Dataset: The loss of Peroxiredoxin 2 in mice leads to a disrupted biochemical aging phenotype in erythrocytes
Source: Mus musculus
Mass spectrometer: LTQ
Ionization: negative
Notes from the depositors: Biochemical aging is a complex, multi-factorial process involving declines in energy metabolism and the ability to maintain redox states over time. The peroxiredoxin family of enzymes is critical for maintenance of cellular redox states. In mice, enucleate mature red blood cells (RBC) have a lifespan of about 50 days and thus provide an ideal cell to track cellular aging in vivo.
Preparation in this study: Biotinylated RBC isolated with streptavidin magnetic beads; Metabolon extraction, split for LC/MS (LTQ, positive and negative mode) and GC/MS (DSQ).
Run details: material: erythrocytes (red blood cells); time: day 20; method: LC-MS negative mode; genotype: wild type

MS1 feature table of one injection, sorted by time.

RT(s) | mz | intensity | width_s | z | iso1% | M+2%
169 | 518.1 | 1.3e3 | 4 | 1 | 53 | 30
170 | 558.8 | 4.7e3 | 3 | 1 | 37 | -
170 | 560.9 | 2.1e3 | 3 | 1 | 50 | -
170 | 250.3 | 2.2e3 | 4 | - | - | -
170 | 430.4 | 1.1e3 | 2 | - | - | -
171 | 261.2 | 2.0e3 | 6 | - | - | -
171 | 246.1 | 1.5e3 | 12 | - | - | -
171 | 440.4 | 1.5e3 | 2 | - | - | -
171 | 328.4 | 1.3e3 | 3 | - | - | -
172 | 228.2 | 2.0e3 | 3 | - | - | -
172 | 479.4 | 1.0e3 | 2 | - | - | -
172 | 574.2 | 1.2e3 | 3 | - | - | -
172 | 365.8 | 2.4e3 | 3 | - | - | -
173 | 270.0 | 9.3e3 | 2 | - | - | -
173 | 297.3 | 2.3e3 | 8 | - | - | -
173 | 140.2 | 1.4e3 | 14 | - | - | -
173 | 329.2 | 1.2e3 | 1 | - | - | -
173 | 542.3 | 9.3e2 | 3 | - | - | -
173 | 258.9 | 1.2e4 | 3 | - | - | -
173 | 468.6 | 4.9e3 | 2 | 1 | 18 | -
173 | 257.3 | 3.9e3 | 3 | - | - | -
173 | 470.4 | 3.6e3 | 2 | - | - | -
173 | 272.1 | 3.4e3 | 3 | - | - | -
173 | 271.1 | 3.3e3 | 2 | - | - | -
173 | 639.9 | 2.8e3 | 3 | 1 | 40 | -
173 | 237.0 | 1.7e3 | 3 | - | - | -
173 | 474.1 | 1.5e3 | 1 | - | - | -
173 | 395.3 | 1.3e3 | 6 | - | - | -
173 | 819.0 | 1.2e3 | 3 | - | - | -
173 | 823.0 | 1.0e3 | 2 | - | - | -
173 | 381.9 | 1.0e3 | 3 | - | - | -
174 | 419.1 | 1.1e4 | 3 | 1 | 26 | -
174 | 234.0 | 7.9e3 | 2 | 1 | 20 | -
174 | 421.1 | 6.9e3 | 3 | 1 | 28 | -
174 | 217.2 | 4.6e3 | 2 | - | - | -
174 | 821.0 | 2.7e3 | 2 | - | - | -
174 | 321.8 | 2.5e3 | 4 | 1 | 23 | -
174 | 231.0 | 2.2e3 | 4 | - | - | -
174 | 238.1 | 1.9e3 | 3 | - | - | -
174 | 435.0 | 1.4e3 | 2 | - | - | -
174 | 312.3 | 1.3e3 | 3 | - | - | -
174 | 643.9 | 1.2e3 | 5 | 1 | 43 | -
174 | 441.4 | 1.2e3 | 2 | - | - | -
174 | 424.2 | 1.2e3 | 4 | - | - | -
174 | 265.2 | 1.2e3 | 7 | - | - | -
174 | 286.1 | 1.1e3 | 2 | - | - | -
174 | 345.0 | 9.8e2 | 2 | - | - | -
174 | 243.2 | 6.8e3 | 3 | - | - | -
174 | 223.1 | 4.4e3 | 3 | 1 | 15 | -
174 | 236.1 | 3.8e3 | 3 | - | - | -
174 | 641.9 | 3.6e3 | 3 | 1 | 35 | -
174 | 233.3 | 2.5e3 | 3 | - | - | -
174 | 285.1 | 2.5e3 | 3 | - | - | -
174 | 494.8 | 2.1e3 | 3 | - | - | -
174 | 220.2 | 2.0e3 | 2 | - | - | -
174 | 222.3 | 1.4e3 | 5 | - | - | -
174 | 306.1 | 1.3e3 | 3 | - | - | -
174 | 657.8 | 1.2e3 | 3 | - | - | -
174 | 360.0 | 1.1e3 | 3 | - | - | -
174 | 288.1 | 1.1e3 | 2 | - | - | -
174 | 309.3 | 9.8e2 | 3 | - | - | -
174 | 385.0 | 9.5e2 | 6 | - | - | -
175 | 284.1 | 4.3e3 | 3 | - | - | -
175 | 315.4 | 1.3e3 | 2 | - | - | -
175 | 331.6 | 1.3e3 | 2 | - | - | -
175 | 120.3 | 1.9e3 | 2 | - | - | -
175 | 862.8 | 1.3e3 | 3 | - | - | -
175 | 423.2 | 1.3e3 | 3 | - | - | -
175 | 311.1 | 1.1e3 | 1 | - | - | -
175 | 296.1 | 1.0e3 | 5 | - | - | -
175 | 248.2 | 9.9e2 | 2 | - | - | -
175 | 504.1 | 1.4e3 | 2 | - | - | -
175 | 502.6 | 1.4e3 | 2 | - | - | -
176 | 178.1 | 9.5e3 | 2 | - | - | -
176 | 191.2 | 2.5e3 | 3 | - | - | -
176 | 365.7 | 2.0e3 | 4 | - | - | -
176 | 204.1 | 1.5e3 | 2 | - | - | -
176 | 387.4 | 1.5e3 | 3 | - | - | -
176 | 413.2 | 3.3e3 | 3 | 1 | 29 | -
176 | 241.2 | 3.3e3 | 7 | - | - | -
176 | 559.4 | 3.2e3 | 2 | 1 | 32 | -
176 | 228.2 | 1.9e3 | 2 | - | - | -
177 | 373.2 | 1.1e3 | 9 | - | - | -
177 | 156.3 | 1.1e3 | 3 | - | - | -
177 | 412.4 | 9.3e2 | 3 | - | - | -
178 | 418.4 | 1.1e3 | 3 | - | - | -
178 | 363.2 | 1.0e3 | 2 | - | - | -
178 | 342.6 | 1.1e3 | 2 | - | - | -
179 | 218.2 | 1.1e3 | 3 | - | - | -
179 | 330.6 | 1.1e3 | 14 | - | - | -
179 | 309.2 | 9.7e2 | 4 | - | - | -
180 | 189.2 | 5.0e3 | 2 | - | - | -
180 | 333.7 | 1.2e3 | 5 | - | - | -
180 | 193.1 | 1.4e3 | 18 | - | - | -
180 | 419.2 | 1.2e3 | 2 | - | - | -
181 | 440.4 | 1.3e3 | 5 | - | - | -
181 | 356.6 | 1.2e3 | 6 | - | - | -
181 | 417.0 | 1.1e3 | 6 | - | - | -
181 | 459.5 | 9.5e2 | 5 | - | - | -
182 | 250.7 | 3.7e3 | 10 | - | - | -
182 | 195.0 | 2.5e3 | 8 | - | - | -
182 | 334.6 | 2.5e3 | 9 | - | - | -
182 | 434.4 | 1.1e3 | 3 | - | - | -
182 | 456.6 | 1.1e3 | 5 | - | - | -
182 | 268.1 | 2.2e3 | 3 | - | - | -
182 | 316.4 | 1.7e3 | 8 | - | - | -
183 | 266.3 | 9.4e2 | 6 | - | - | -
183 | 144.3 | 3.1e3 | 14 | - | - | -
183 | 603.4 | 2.7e3 | 2 | 1 | 36 | 25
183 | 312.4 | 2.4e3 | 10 | 1 | 32 | -
183 | 239.1 | 1.7e3 | 9 | - | - | -
183 | 418.1 | 1.4e3 | 8 | - | - | -
183 | 350.5 | 1.2e3 | 10 | - | - | -
183 | 373.5 | 9.4e2 | 5 | - | - | -
184 | 350.2 | 1.4e3 | 4 | - | - | -
184 | 267.1 | 1.4e3 | 4 | - | - | -
184 | 372.7 | 1.3e3 | 9 | - | - | -
184 | 356.8 | 1.3e3 | 3 | - | - | -
184 | 273.0 | 1.0e3 | 5 | - | - | -
184 | 314.5 | 1.0e3 | 10 | - | - | -
185 | 464.3 | 1.1e3 | 4 | - | - | -
185 | 395.9 | 9.7e2 | 6 | - | - | -
185 | 228.8 | 8.5e3 | 11 | - | - | -
185 | 202.3 | 2.2e3 | 4 | - | - | -
185 | 250.2 | 1.8e3 | 5 | - | - | -
186 | 463.3 | 1.2e3 | 4 | - | - | -
186 | 228.1 | 7.3e3 | 3 | - | - | -
186 | 232.3 | 1.8e3 | 3 | - | - | -
186 | 286.6 | 1.2e3 | 11 | - | - | -
186 | 524.6 | 1.2e3 | 3 | - | - | -
186 | 556.0 | 9.4e2 | 4 | - | - | -
186 | 385.1 | 1.6e3 | 4 | - | - | -
186 | 260.5 | 1.1e3 | 5 | - | - | -
186 | 293.2 | 1.0e3 | 12 | - | - | -
187 | 409.7 | 1.4e3 | 2 | - | - | -
187 | 327.9 | 5.5e3 | 4 | - | - | -
187 | 311.2 | 2.8e3 | 3 | - | - | -
187 | 773.8 | 2.3e3 | 3 | 1 | 41 | -
187 | 592.4 | 1.3e3 | 3 | - | - | -
187 | 204.2 | 1.2e3 | 4 | - | - | -
187 | 258.4 | 9.3e2 | 6 | - | - | -
188 | 287.7 | 9.9e3 | 2 | - | - | -
188 | 508.9 | 8.5e3 | 2 | 1 | 16 | -
188 | 304.9 | 6.5e3 | 2 | - | - | -
188 | 289.8 | 6.5e3 | 2 | 1 | 28 | -
188 | 507.0 | 4.7e3 | 2 | 1 | 23 | -
188 | 280.1 | 3.3e3 | 2 | - | - | -
188 | 301.3 | 1.9e3 | 2 | - | - | -
188 | 427.5 | 1.4e3 | 3 | - | - | -
188 | 341.8 | 1.0e3 | 3 | - | - | -
188 | 486.0 | 1.1e4 | 3 | - | - | -
188 | 325.8 | 7.1e3 | 3 | 1 | 23 | -
188 | 511.0 | 4.4e3 | 3 | 1 | 24 | -
188 | 120.3 | 4.1e3 | 15 | - | - | -
188 | 775.7 | 2.0e3 | 3 | 1 | 44 | -
188 | 194.3 | 1.9e3 | 5 | - | - | -
188 | 330.3 | 1.8e3 | 5 | - | - | -
188 | 429.0 | 1.1e3 | 2 | - | - | -
189 | 329.1 | 2.1e3 | 4 | - | - | -
189 | 341.4 | 1.2e3 | 4 | - | - | -
189 | 647.4 | 3.5e3 | 2 | 1 | 33 | -
189 | 411.8 | 2.0e3 | 4 | - | - | -
189 | 431.0 | 1.1e3 | 8 | - | - | -
190 | 409.7 | 1.3e3 | 3 | 1 | 30 | -
190 | 192.2 | 1.3e3 | 2 | - | - | -
190 | 373.5 | 9.4e2 | 2 | - | - | -
190 | 385.1 | 2.7e3 | 2 | - | - | -
190 | 204.2 | 1.1e3 | 12 | - | - | -
191 | 333.5 | 1.2e3 | 3 | - | - | -
191 | 516.8 | 1.0e3 | 3 | - | - | -
191 | 315.2 | 1.0e3 | 5 | - | - | -
192 | 434.7 | 1.5e3 | 2 | - | - | -
192 | 433.8 | 1.1e3 | 4 | - | - | -
192 | 500.6 | 1.0e3 | 12 | - | - | -
192 | 350.3 | 1.3e3 | 3 | - | - | -
192 | 251.7 | 9.5e2 | 2 | - | - | -
193 | 462.2 | 1.1e4 | 2 | 1 | 34 | -
193 | 176.3 | 1.8e3 | 17 | - | - | -
193 | 418.5 | 1.4e3 | 6 | - | - | -
193 | 505.9 | 1.1e3 | 3 | - | - | -
194 | 313.6 | 1.2e3 | 2 | - | - | -
194 | 236.2 | 1.0e3 | 5 | - | - | -
194 | 440.3 | 1.1e3 | 6 | - | - | -
195 | 417.4 | 1.5e3 | 2 | - | - | -
195 | 272.8 | 1.2e3 | 5 | - | - | -
195 | 370.6 | 1.2e3 | 4 | 1 | 36 | -
195 | 427.7 | 1.0e3 | 5 | - | - | -
196 | 467.1 | 1.3e3 | 2 | 1 | 46 | -
196 | 286.3 | 9.9e2 | 7 | - | - | -
196 | 330.6 | 1.9e3 | 14 | - | - | -
196 | 518.3 | 1.7e3 | 3 | - | - | -
196 | 398.7 | 9.9e2 | 2 | - | - | -
196 | 197.1 | 5.9e3 | 3 | - | - | -
196 | 206.4 | 1.6e3 | 2 | - | - | -
196 | 258.8 | 1.3e3 | 7 | - | - | -
196 | 440.0 | 1.1e3 | 4 | - | - | -
196 | 434.4 | 1.0e3 | 12 | - | - | -
197 | 202.3 | 2.8e3 | 3 | - | - | -
197 | 540.2 | 1.2e3 | 4 | - | - | -
197 | 501.7 | 1.2e3 | 3 | - | - | -
